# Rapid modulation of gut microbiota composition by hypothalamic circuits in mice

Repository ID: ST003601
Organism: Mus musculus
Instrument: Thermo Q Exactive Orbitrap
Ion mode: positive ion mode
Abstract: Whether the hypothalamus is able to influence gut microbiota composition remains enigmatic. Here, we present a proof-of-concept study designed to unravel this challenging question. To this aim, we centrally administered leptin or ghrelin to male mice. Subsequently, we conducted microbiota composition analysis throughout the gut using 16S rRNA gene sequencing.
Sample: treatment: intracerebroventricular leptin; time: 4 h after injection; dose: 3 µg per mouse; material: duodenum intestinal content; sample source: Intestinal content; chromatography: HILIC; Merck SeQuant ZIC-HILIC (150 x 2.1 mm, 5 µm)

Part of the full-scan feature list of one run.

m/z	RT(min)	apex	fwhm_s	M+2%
152.0585	12.83	5.8e4	71	-
126.0914	12.83	5.8e4	51	-
109.0761	12.83	5.7e4	67	-
133.0738	12.83	5.5e4	38	-
190.1265	12.83	5.1e4	22	-
78.0461	12.83	4.4e4	32	-
114.0623	12.88	6.4e5	67	-
148.0969	12.88	3.4e5	35	-
254.1498	12.88	2.2e5	16	-
278.1966	12.88	1.0e5	13	-
323.1017	12.88	6.9e4	42	-
402.2128	12.88	5.2e4	19	-
185.0922	12.88	4.8e4	51	-
177.0870	12.94	1.5e6	13	-
74.0601	12.94	1.4e6	16	-
123.0553	12.94	1.2e6	26	-
141.1135	12.94	1.0e6	67	-
169.0971	12.94	3.2e5	35	-
331.1972	12.94	2.6e5	13	-
132.1072	12.94	2.2e5	42	-
132.0969	12.94	2.0e5	58	-
142.9480	12.94	2.0e5	29	-
262.1032	12.94	1.3e5	16	-
110.0579	12.94	1.2e5	45	-
142.0612	12.94	8.1e4	253	-
120.0905	12.94	7.8e4	90	-
219.1339	12.94	6.5e4	42	-
179.0638	12.94	5.2e4	48	-
87.0999	12.94	4.9e4	16	-
138.9953	12.94	4.9e4	29	-
207.0975	12.99	1.8e6	16	-
350.7335	12.99	1.1e6	13	-
700.4603	12.99	9.5e5	13	-
242.1150	12.99	8.8e5	16	-
358.2081	12.99	7.4e5	13	-
252.1442	12.99	1.4e5	16	-
190.1437	12.99	7.3e4	112	-
165.0548	12.99	5.7e4	74	-
158.9219	12.99	5.0e4	16	-
127.0503	12.99	4.9e4	42	-
228.1958	12.99	4.6e4	55	-
133.0608	13.04	2.0e6	10	-
517.7746	13.04	3.4e5	13	-
343.2085	13.04	3.3e5	13	-
457.2767	13.04	1.9e5	13	-
421.2554	13.04	1.2e5	13	-
414.1981	13.04	6.8e4	26	-
258.1099	13.10	6.6e5	13	-
439.2661	13.10	6.1e5	13	-
235.0923	13.10	3.4e5	16	-
612.2735	13.10	3.2e5	13	-
415.1932	13.10	2.7e5	26	-
286.1870	13.10	1.3e5	13	-
335.1559	13.10	1.1e5	19	-
571.3437	13.10	1.1e5	19	-
140.0706	13.10	6.4e4	90	-
234.9564	13.10	6.0e4	29	-
80.0369	13.10	5.9e4	103	-
145.0971	13.10	5.0e4	22	-
331.1611	13.10	4.5e4	16	-
319.1246	13.15	1.7e5	19	-
137.0458	13.20	1.5e6	29	-
248.1239	13.20	1.1e6	13	-
204.0979	13.20	5.0e5	16	-
430.3022	13.20	2.0e5	13	-
270.1058	13.20	1.8e5	13	-
266.1596	13.20	1.7e5	19	-
345.2132	13.20	1.6e5	13	-
240.1340	13.20	1.5e5	19	-
420.2083	13.20	1.3e5	10	-
469.2766	13.20	1.0e5	19	-
419.2423	13.20	6.6e4	22	-
226.0798	13.20	5.4e4	13	-
114.0524	13.20	5.2e4	29	-
115.0632	13.26	1.0e6	269	-
227.1250	13.26	7.3e5	45	-
401.2870	13.26	3.7e5	13	-
114.0987	13.26	2.5e5	26	-
375.2236	13.26	1.9e5	13	-
114.0758	13.26	9.4e4	58	-
444.3177	13.26	6.3e4	35	-
81.0643	13.26	6.0e4	125	-
141.9583	13.26	4.9e4	16	-
186.9810	13.26	4.7e4	42	-
100.0757	13.31	1.9e6	71	-
601.3349	13.31	1.8e5	19	-
110.0706	13.31	1.2e5	19	-
308.1450	13.31	7.5e4	19	-
150.0772	13.31	7.0e4	42	-
99.0553	13.31	5.1e4	77	-
68.0496	13.31	4.9e4	32	-
552.3137	13.36	4.2e5	16	-
455.2244	13.36	1.7e5	10	-
484.3240	13.36	1.3e5	26	-
158.0964	13.36	6.3e4	87	-
102.1278	13.36	6.0e4	340	-
163.0713	13.42	1.0e6	13	-
83.0577	13.42	5.8e5	26	-
276.6606	13.42	4.5e5	13	-
83.0804	13.42	2.9e5	38	-
234.1083	13.42	2.8e5	29	-
221.0181	13.42	2.0e5	13	-
102.0662	13.42	1.1e5	35	-
425.3369	13.42	7.9e4	183	-
110.0587	13.42	7.9e4	103	-
112.0759	13.42	7.4e4	35	-
166.1226	13.42	6.5e4	115	-
199.1805	13.42	6.2e4	132	-
100.0393	13.42	5.7e4	141	-
202.1186	13.42	5.6e4	19	-
171.1128	13.42	5.4e4	144	-
150.1278	13.42	5.3e4	26	-
259.1078	13.47	1.9e6	16	-
184.0732	13.47	1.8e6	13	-
124.9991	13.47	1.7e6	13	-
64.5264	13.47	1.5e6	16	-
74.0601	13.47	1.2e6	19	-
67.0418	13.47	5.9e5	54	-
117.0658	13.47	4.1e5	19	-
358.0347	13.47	1.3e5	16	-
443.5886	13.47	1.3e5	16	-
110.0202	13.47	1.1e5	128	-
344.2276	13.47	7.9e4	154	-
258.1216	13.52	1.5e6	16	-
258.0014	13.52	8.5e5	13	-
308.0904	13.52	7.0e5	13	-
371.1687	13.52	6.7e5	16	-
382.2265	13.52	6.0e5	13	-
86.0964	13.52	5.4e5	67	-
131.0815	13.52	4.5e5	16	-
387.2964	13.52	4.4e5	16	-
120.0557	13.52	3.1e5	77	-
83.0811	13.52	2.2e5	19	-
455.2605	13.52	2.2e5	13	-
315.2021	13.52	1.6e5	16	-
173.1286	13.52	1.1e5	22	-
157.0973	13.52	1.0e5	87	-
300.2012	13.52	9.8e4	55	-
759.5709	13.52	9.6e4	29	-
71.0709	13.52	6.0e4	13	-
83.0671	13.52	5.9e4	26	-
62.0603	13.58	1.1e6	32	-
373.2806	13.58	7.6e5	16	-
515.3548	13.58	4.8e5	13	-
86.0712	13.58	4.7e5	170	-
187.1442	13.58	2.1e5	19	-
143.1179	13.58	8.6e4	189	-
138.1024	13.58	6.7e4	19	-
81.0252	13.58	6.4e4	147	-
137.0458	13.63	1.8e6	16	-
123.0553	13.63	1.4e6	26	-
79.0291	13.63	6.3e5	106	-
368.2288	13.63	5.9e5	13	-
114.0341	13.63	2.5e5	58	-
264.1184	13.63	2.2e5	22	-
305.1453	13.63	1.6e5	26	-
258.1807	13.63	1.2e5	26	-
532.3181	13.63	9.5e4	13	-
348.0699	13.63	8.2e4	55	-
416.2860	13.63	7.2e4	45	-
92.0369	13.63	6.5e4	266	-
366.2130	13.63	6.4e4	16	-
72.0809	13.68	8.7e5	55	-
387.2711	13.68	6.2e5	16	-
83.0578	13.68	4.0e5	23	-
70.0653	13.68	3.4e5	74	-
456.3177	13.68	3.2e5	23	-
608.0888	13.68	2.0e5	13	-
451.2660	13.68	1.5e5	13	-
118.0899	13.68	6.7e4	23	-
182.0924	13.68	6.3e4	16	-
362.1665	13.68	6.0e4	23	-
206.1174	13.68	5.4e4	26	-
158.0964	13.68	4.6e4	51	-
119.0162	13.68	4.3e4	35	-
324.0589	13.74	1.6e5	13	-
517.3341	13.74	1.5e5	13	-
166.0805	13.74	1.1e5	90	-
261.1191	13.79	9.4e5	13	-
437.2505	13.79	7.7e5	16	-
372.2238	13.79	6.8e5	16	-
220.0927	13.79	6.0e5	13	-
283.1012	13.79	2.8e5	13	-
613.3434	13.79	2.2e5	13	-
430.3021	13.79	1.7e5	23	-
204.0867	13.79	1.5e5	45	-
81.0428	13.79	1.3e5	45	-
345.2492	13.79	1.3e5	23	-
495.2561	13.79	9.2e4	16	-
79.9898	13.84	1.8e6	26	-
136.0482	13.84	6.7e5	58	8
204.1231	13.84	5.0e5	19	-
533.3259	13.84	4.7e5	19	-
160.1332	13.84	4.4e5	13	-
329.1929	13.84	3.4e5	16	-
152.0221	13.84	1.8e5	16	-
291.1296	13.84	1.2e5	19	-
219.1290	13.84	1.1e5	16	-
142.9480	13.84	8.4e4	45	-
90.9766	13.84	8.4e4	23	-
